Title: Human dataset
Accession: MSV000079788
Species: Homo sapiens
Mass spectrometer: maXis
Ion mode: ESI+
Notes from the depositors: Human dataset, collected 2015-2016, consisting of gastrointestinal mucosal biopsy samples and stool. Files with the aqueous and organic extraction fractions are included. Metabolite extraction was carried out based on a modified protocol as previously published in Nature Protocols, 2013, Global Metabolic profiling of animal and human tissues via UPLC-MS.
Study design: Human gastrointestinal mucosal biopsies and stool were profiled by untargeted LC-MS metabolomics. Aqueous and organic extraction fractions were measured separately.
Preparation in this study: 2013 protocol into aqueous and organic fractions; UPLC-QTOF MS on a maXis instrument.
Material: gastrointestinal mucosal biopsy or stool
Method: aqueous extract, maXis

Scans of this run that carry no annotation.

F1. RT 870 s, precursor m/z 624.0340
	(331.9552,2)
	(393.9694,3)
	(413.9750,2)
	(415.9731,2)
	(455.9876,3)
	(475.9919,4)
	(477.9915,5)
	(540.0064,14)
	(541.0090,3)
	(558.0161,4)
	(622.0292,100)
	(624.0338,2)

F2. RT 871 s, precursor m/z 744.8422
	(115.0770,12)
	(117.0935,15)
	(186.1274,13)
	(264.1853,13)
	(351.2191,17)
	(372.2378,16)
	(409.7473,19)
	(467.8090,22)
	(478.2900,13)
	(582.3698,17)
	(687.1339,34)
	(687.4602,15)
	(725.4766,18)
	(725.8273,16)
	(726.1595,16)
	(740.3338,19)
	(741.5325,16)
	(744.8393,100)

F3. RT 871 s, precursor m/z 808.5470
	(117.0922,8)
	(365.8987,9)
	(441.7877,10)
	(443.9152,9)
	(451.9560,8)
	(495.3311,9)
	(524.2348,8)
	(582.3425,13)
	(627.0807,9)
	(659.4229,11)
	(750.5437,15)
	(765.5069,13)
	(770.0131,8)
	(774.0609,9)
	(794.5264,9)
	(805.7835,9)
	(806.2933,9)
	(808.5470,100)

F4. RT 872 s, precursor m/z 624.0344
	(393.9704,2)
	(415.9719,2)
	(455.9845,3)
	(475.9940,3)
	(477.9887,7)
	(540.0059,14)
	(541.0071,2)
	(558.0157,4)
	(622.0287,100)

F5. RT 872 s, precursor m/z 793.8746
	(157.1192,14)
	(190.9035,12)
	(313.1857,10)
	(495.3003,14)
	(515.9971,10)
	(557.1246,9)
	(735.4902,10)
	(736.1326,10)
	(740.2166,12)
	(740.5118,15)
	(754.4932,12)
	(755.2623,10)
	(761.7189,11)
	(774.2034,12)
	(789.3294,10)
	(791.0278,10)
	(791.7598,15)
	(793.8729,100)

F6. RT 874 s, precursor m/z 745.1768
	(206.1362,5)
	(380.2418,6)
	(409.2637,9)
	(438.2688,4)
	(438.7992,4)
	(439.2730,4)
	(467.2936,5)
	(563.3555,5)
	(581.3775,4)
	(687.1398,5)
	(687.4705,4)
	(687.7953,4)
	(725.4894,4)
	(726.5042,4)
	(741.4884,4)
	(742.5720,3)
	(743.4934,4)
	(745.1745,100)

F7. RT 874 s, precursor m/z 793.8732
	(115.0747,12)
	(190.9002,17)
	(233.1696,15)
	(322.1969,11)
	(447.2910,14)
	(482.3050,15)
	(542.0223,12)
	(670.9896,14)
	(740.1732,14)
	(740.5042,20)
	(748.0160,15)
	(754.5018,12)
	(791.2369,11)
	(791.2816,12)
	(791.5269,19)
	(791.5490,11)
	(791.5641,13)
	(793.8735,100)

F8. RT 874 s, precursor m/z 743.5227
	(117.0971,31)
	(244.1608,32)
	(389.2478,33)
	(409.2658,38)
	(496.3209,30)
	(503.3073,28)
	(525.3532,29)
	(554.3743,31)
	(611.3967,36)
	(613.9139,34)
	(686.7855,30)
	(738.4954,30)
	(740.1755,64)
	(740.4967,88)
	(740.8358,81)
	(741.1667,100)
	(741.5045,60)
	(741.8961,33)

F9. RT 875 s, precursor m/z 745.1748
	(175.1359,3)
	(186.1234,3)
	(380.7418,3)
	(389.2574,3)
	(409.2698,3)
	(438.2815,3)
	(467.3055,3)
	(496.3252,4)
	(505.3276,3)
	(553.3702,3)
	(563.3759,4)
	(564.3722,3)
	(583.3830,3)
	(662.4464,2)
	(725.4894,3)
	(725.8141,5)
	(743.4891,4)
	(745.1770,100)

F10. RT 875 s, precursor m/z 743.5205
	(380.2453,44)
	(408.2605,54)
	(447.2882,47)
	(467.3126,46)
	(467.8053,47)
	(496.3250,61)
	(497.3246,53)
	(525.3384,48)
	(525.8537,43)
	(554.3684,46)
	(612.4055,46)
	(687.4518,46)
	(737.5038,100)
	(740.1779,50)
	(740.5087,54)
	(740.7342,51)
	(741.1658,47)
	(741.4891,70)

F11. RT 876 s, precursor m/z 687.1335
	(233.1658,14)
	(305.8711,19)
	(352.2249,18)
	(361.2273,14)
	(389.2534,15)
	(396.9237,14)
	(421.9449,14)
	(525.3287,26)
	(546.3722,15)
	(547.3728,14)
	(649.4286,18)
	(662.7742,17)
	(671.4150,16)
	(671.4792,17)
	(684.9647,38)
	(685.2027,40)
	(685.4566,43)
	(687.1260,100)

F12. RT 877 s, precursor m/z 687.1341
	(166.1262,12)
	(190.8980,17)
	(256.8646,11)
	(349.0202,11)
	(400.2458,14)
	(400.2816,11)
	(474.3373,14)
	(525.8307,12)
	(567.3691,12)
	(591.8710,11)
	(640.3469,11)
	(662.9743,12)
	(670.4460,11)
	(684.2078,12)
	(684.9503,22)
	(685.2054,31)
	(685.4502,35)
	(687.1292,100)

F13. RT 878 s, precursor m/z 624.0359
	(331.9554,2)
	(393.9684,3)
	(413.9768,3)
	(415.9722,2)
	(455.9859,3)
	(475.9926,4)
	(477.9920,7)
	(540.0056,13)
	(541.0050,4)
	(558.0192,5)
	(622.0276,100)
	(624.0340,3)

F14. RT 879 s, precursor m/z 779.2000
	(117.0952,9)
	(380.2469,15)
	(380.7524,10)
	(387.9825,10)
	(524.8411,9)
	(536.3472,10)
	(615.4781,10)
	(670.4411,12)
	(696.7222,10)
	(725.4897,27)
	(725.8216,19)
	(726.1531,16)
	(726.5017,10)
	(759.8453,13)
	(776.7510,15)
	(777.0095,11)
	(777.2975,9)
	(779.1989,100)

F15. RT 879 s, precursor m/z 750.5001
	(157.1024,57)
	(175.1339,62)
	(313.2006,56)
	(356.2143,60)
	(380.7643,59)
	(389.2511,65)
	(402.2711,57)
	(447.2994,75)
	(513.0131,56)
	(525.3503,65)
	(563.3801,62)
	(568.0427,68)
	(621.4103,60)
	(724.3117,66)
	(725.8430,68)
	(737.4906,62)
	(747.5131,100)
	(750.5038,75)

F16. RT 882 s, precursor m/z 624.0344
	(331.9532,2)
	(393.9730,5)
	(413.9800,3)
	(455.9903,3)
	(475.9911,2)
	(477.9903,6)
	(540.0049,15)
	(541.0071,3)
	(558.0167,5)
	(622.0285,100)
	(624.0309,4)

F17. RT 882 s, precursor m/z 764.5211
	(409.7579,12)
	(495.3134,10)
	(496.3328,10)
	(706.1390,11)
	(706.4786,18)
	(706.8103,13)
	(707.1501,14)
	(721.7247,10)
	(744.8367,17)
	(745.1780,22)
	(745.5153,13)
	(745.8286,13)
	(746.1719,10)
	(747.2324,9)
	(748.0159,9)
	(761.1913,10)
	(761.5476,14)
	(764.5242,100)

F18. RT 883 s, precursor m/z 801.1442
	(332.1887,11)
	(437.2981,11)
	(489.3431,12)
	(509.0090,11)
	(710.9672,11)
	(718.5012,10)
	(731.1837,11)
	(744.6233,11)
	(744.8419,70)
	(745.1784,100)
	(745.5109,69)
	(745.8403,49)
	(746.1779,24)
	(759.8247,11)
	(764.8471,10)
	(778.8745,19)
	(779.2177,15)
	(799.2119,15)

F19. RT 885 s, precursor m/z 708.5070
	(206.8741,11)
	(439.2003,22)
	(495.2631,71)
	(495.3622,11)
	(496.2705,32)
	(497.2775,19)
	(551.3268,100)
	(552.3325,31)
	(607.3906,93)
	(608.3942,41)
	(609.3989,10)
	(663.4518,63)
	(664.4526,35)
	(687.1363,11)
	(706.1497,53)
	(706.4745,59)
	(706.6014,11)
	(706.8243,22)

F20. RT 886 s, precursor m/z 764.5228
	(273.1839,7)
	(371.2364,6)
	(409.2609,6)
	(438.2837,10)
	(447.2785,7)
	(454.0190,5)
	(554.8654,6)
	(706.1546,9)
	(706.4832,10)
	(728.6568,8)
	(737.4913,9)
	(738.4850,6)
	(744.8370,10)
	(745.1800,14)
	(745.5181,10)
	(762.0044,7)
	(762.2516,7)
	(764.5198,100)

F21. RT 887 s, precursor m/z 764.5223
	(175.1328,4)
	(380.2407,10)
	(389.2488,4)
	(409.2549,7)
	(467.3164,6)
	(503.3153,3)
	(505.3372,4)
	(554.3706,7)
	(554.8818,3)
	(563.3655,4)
	(706.8256,4)
	(738.4962,4)
	(744.8370,4)
	(745.4976,4)
	(761.9200,3)
	(761.9823,6)
	(762.1151,6)
	(764.5220,100)

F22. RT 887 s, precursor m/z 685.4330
	(147.0561,15)
	(157.1063,15)
	(177.1090,17)
	(186.1238,16)
	(313.1892,23)
	(351.7362,16)
	(371.7429,15)
	(447.3004,18)
	(525.3338,18)
	(525.8585,19)
	(537.3438,18)
	(555.8805,18)
	(657.4214,17)
	(667.4764,15)
	(682.4385,16)
	(682.8004,16)
	(683.4518,21)
	(685.4425,100)

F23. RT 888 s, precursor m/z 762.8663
	(215.1665,46)
	(331.2044,43)
	(351.2188,55)
	(380.2487,94)
	(380.7534,57)
	(409.2696,92)
	(467.3024,62)
	(467.8075,83)
	(496.8204,59)
	(497.3289,50)
	(532.3730,44)
	(538.6687,46)
	(706.4825,73)
	(737.4947,54)
	(759.8137,55)
	(759.8492,100)
	(760.1790,64)
	(760.5148,86)

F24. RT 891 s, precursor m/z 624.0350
	(393.9687,4)
	(413.9727,2)
	(415.9727,3)
	(455.9892,4)
	(475.9905,3)
	(477.9871,5)
	(540.0048,12)
	(541.0043,3)
	(558.0121,5)
	(622.0288,100)
	(624.0283,4)

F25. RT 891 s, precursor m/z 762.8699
	(117.0942,39)
	(215.1476,47)
	(380.2336,47)
	(447.2919,38)
	(467.7888,39)
	(496.3246,65)
	(496.8351,40)
	(497.3332,39)
	(525.8515,68)
	(554.3694,48)
	(670.9540,43)
	(679.4609,40)
	(706.4782,47)
	(759.5176,100)
	(759.8299,65)
	(760.1788,62)
	(760.5345,57)
	(760.6754,39)

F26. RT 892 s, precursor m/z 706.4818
	(175.1333,23)
	(238.8239,27)
	(292.6789,26)
	(343.2094,27)
	(438.7810,23)
	(438.8102,26)
	(439.1980,23)
	(514.0098,24)
	(526.0180,25)
	(551.3313,28)
	(607.3834,42)
	(624.8898,24)
	(649.0791,24)
	(663.4538,46)
	(679.4634,29)
	(687.1263,33)
	(702.7869,33)
	(706.4757,100)

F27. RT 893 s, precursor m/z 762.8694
	(186.1190,50)
	(215.1430,100)
	(313.1939,57)
	(380.2495,52)
	(409.2670,77)
	(409.7634,89)
	(438.2907,53)
	(467.8073,65)
	(496.3192,80)
	(505.3282,56)
	(554.3817,55)
	(680.4762,43)
	(706.4750,52)
	(728.4666,43)
	(737.5020,78)
	(759.5038,63)
	(760.1841,58)
	(760.5126,50)

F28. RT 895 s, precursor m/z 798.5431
	(115.0746,11)
	(351.7213,10)
	(423.0990,8)
	(447.2847,9)
	(467.3045,8)
	(572.0438,10)
	(574.3979,8)
	(583.3806,10)
	(727.2823,8)
	(744.8397,11)
	(745.1733,18)
	(758.1364,9)
	(759.5015,9)
	(783.7647,8)
	(791.7804,9)
	(794.5294,10)
	(794.7736,8)
	(798.5453,100)

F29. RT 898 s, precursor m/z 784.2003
	(117.0901,20)
	(175.1344,11)
	(209.8041,12)
	(289.2129,11)
	(313.0975,11)
	(322.7028,11)
	(409.2626,11)
	(437.2874,11)
	(438.2902,14)
	(438.7851,11)
	(447.2884,11)
	(455.9249,11)
	(467.3089,15)
	(623.5671,12)
	(686.1719,11)
	(694.7168,11)
	(764.8527,15)
	(784.1990,100)

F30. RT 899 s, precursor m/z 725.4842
	(146.0898,23)
	(215.1505,25)
	(378.8986,24)
	(380.2453,29)
	(409.2686,35)
	(426.9432,22)
	(472.2852,21)
	(484.9725,21)
	(490.9866,24)
	(583.3658,24)
	(593.0482,24)
	(685.9374,21)
	(686.4274,27)
	(701.4474,21)
	(702.9715,26)
	(716.5554,22)
	(721.6199,25)
	(725.4892,100)

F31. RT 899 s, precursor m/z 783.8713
	(310.9955,5)
	(331.2065,7)
	(381.2424,5)
	(435.2866,5)
	(513.3243,4)
	(525.8535,4)
	(548.1189,5)
	(563.3636,6)
	(719.4647,6)
	(725.4889,5)
	(725.8473,6)
	(737.4927,7)
	(748.7354,5)
	(764.2146,7)
	(764.5220,7)
	(765.7343,6)
	(781.5271,5)
	(783.8729,100)

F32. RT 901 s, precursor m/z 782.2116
	(380.2480,100)
	(389.2560,69)
	(467.3152,55)
	(505.3268,66)
	(554.3551,82)
	(612.9270,59)
	(613.4363,61)
	(622.4334,70)
	(679.4539,76)
	(688.9803,56)
	(698.9678,57)
	(726.8333,70)
	(747.2876,52)
	(762.0129,93)
	(779.5047,59)
	(779.5417,53)
	(779.7515,71)
	(779.8570,87)

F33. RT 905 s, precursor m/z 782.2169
	(233.1722,63)
	(313.1979,49)
	(322.2065,50)
	(372.2421,48)
	(409.2660,100)
	(438.2851,70)
	(438.7771,47)
	(467.2977,69)
	(496.8285,70)
	(594.3874,54)
	(620.4260,47)
	(621.4142,51)
	(700.4837,51)
	(737.4948,58)
	(779.0198,68)
	(779.1942,57)
	(779.5499,59)
	(780.5209,60)

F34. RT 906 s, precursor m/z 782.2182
	(157.1251,60)
	(272.1866,58)
	(298.6747,44)
	(389.2456,64)
	(409.2685,100)
	(429.2703,46)
	(447.2885,48)
	(467.3319,45)
	(467.8045,57)
	(496.3210,66)
	(525.3469,50)
	(554.3743,61)
	(583.8906,50)
	(613.4117,50)
	(726.1619,67)
	(739.9819,57)
	(748.2726,47)
	(779.5383,61)

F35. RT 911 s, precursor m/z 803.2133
	(233.1809,13)
	(317.8450,13)
	(351.2214,20)
	(409.2571,16)
	(410.4757,13)
	(438.2835,18)
	(445.2752,13)
	(501.3113,13)
	(535.0028,14)
	(664.4362,13)
	(724.6925,16)
	(737.5536,14)
	(744.8436,18)
	(745.5193,18)
	(777.3373,18)
	(787.5582,17)
	(800.7361,13)
	(803.2161,100)

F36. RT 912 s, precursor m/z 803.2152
	(244.1684,15)
	(267.1700,15)
	(342.2315,15)
	(466.3060,17)
	(541.1014,17)
	(556.8668,15)
	(590.7105,19)
	(612.9019,17)
	(670.4832,15)
	(739.4891,16)
	(765.2446,24)
	(770.7101,16)
	(783.8654,33)
	(792.5205,16)
	(799.8207,18)
	(801.0693,22)
	(801.2756,16)
	(803.2200,100)

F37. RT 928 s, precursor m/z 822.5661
	(117.0925,11)
	(186.1203,13)
	(350.2305,11)
	(380.2391,15)
	(426.9811,14)
	(471.2703,13)
	(476.0435,11)
	(506.3465,12)
	(601.3954,12)
	(723.4515,12)
	(741.1588,13)
	(763.8474,11)
	(788.7326,15)
	(802.5986,11)
	(802.8618,18)
	(809.7581,12)
	(811.5346,14)
	(822.5679,100)

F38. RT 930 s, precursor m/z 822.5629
	(203.0338,19)
	(439.2865,20)
	(458.2874,19)
	(498.6597,22)
	(525.3397,29)
	(583.3863,18)
	(656.5961,23)
	(764.7937,17)
	(768.3974,18)
	(772.2585,17)
	(774.2452,18)
	(778.5485,19)
	(786.9115,17)
	(791.3673,17)
	(811.1281,18)
	(817.3304,18)
	(819.4085,21)
	(822.5649,100)

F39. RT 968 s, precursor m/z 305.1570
	(128.9378,8)
	(129.9953,13)
	(140.9709,10)
	(164.1213,8)
	(178.9704,11)
	(190.0611,10)
	(195.1125,10)
	(200.8586,10)
	(205.1003,8)
	(212.2383,10)
	(214.1851,10)
	(233.9161,9)
	(234.8912,8)
	(275.2119,9)
	(285.7643,12)
	(303.1382,8)
	(303.1870,8)
	(305.1556,100)

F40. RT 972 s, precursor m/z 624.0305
	(331.9505,2)
	(393.9700,3)
	(413.9759,4)
	(455.9869,3)
	(457.9846,2)
	(475.9937,3)
	(477.9927,4)
	(540.0046,13)
	(541.0019,4)
	(558.0178,5)
	(622.0292,100)
	(624.0362,5)

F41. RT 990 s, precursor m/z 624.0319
	(393.9681,3)
	(455.9859,3)
	(475.9914,3)
	(477.9869,4)
	(540.0041,14)
	(558.0154,4)
	(622.0283,100)
	(624.0334,3)

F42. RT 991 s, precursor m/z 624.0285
	(413.9730,3)
	(455.9848,2)
	(475.9910,2)
	(477.9869,5)
	(540.0039,11)
	(558.0150,4)
	(622.0285,100)
	(624.0305,3)

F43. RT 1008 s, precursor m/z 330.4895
	(156.8645,16)
	(172.8611,61)
	(184.8887,12)
	(190.8710,100)
	(191.8737,23)
	(200.8657,63)
	(202.8660,36)
	(208.8816,61)
	(218.8654,16)
	(220.8780,16)
	(226.8930,29)
	(235.8661,12)
	(246.8611,22)
	(249.8631,15)
	(249.8883,14)
	(264.8718,29)
	(265.8674,18)
	(266.8719,16)

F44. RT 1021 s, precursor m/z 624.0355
	(393.9706,3)
	(455.9878,2)
	(475.9944,3)
	(477.9909,4)
	(540.0071,10)
	(558.0186,4)
	(622.0327,100)
	(624.0352,2)
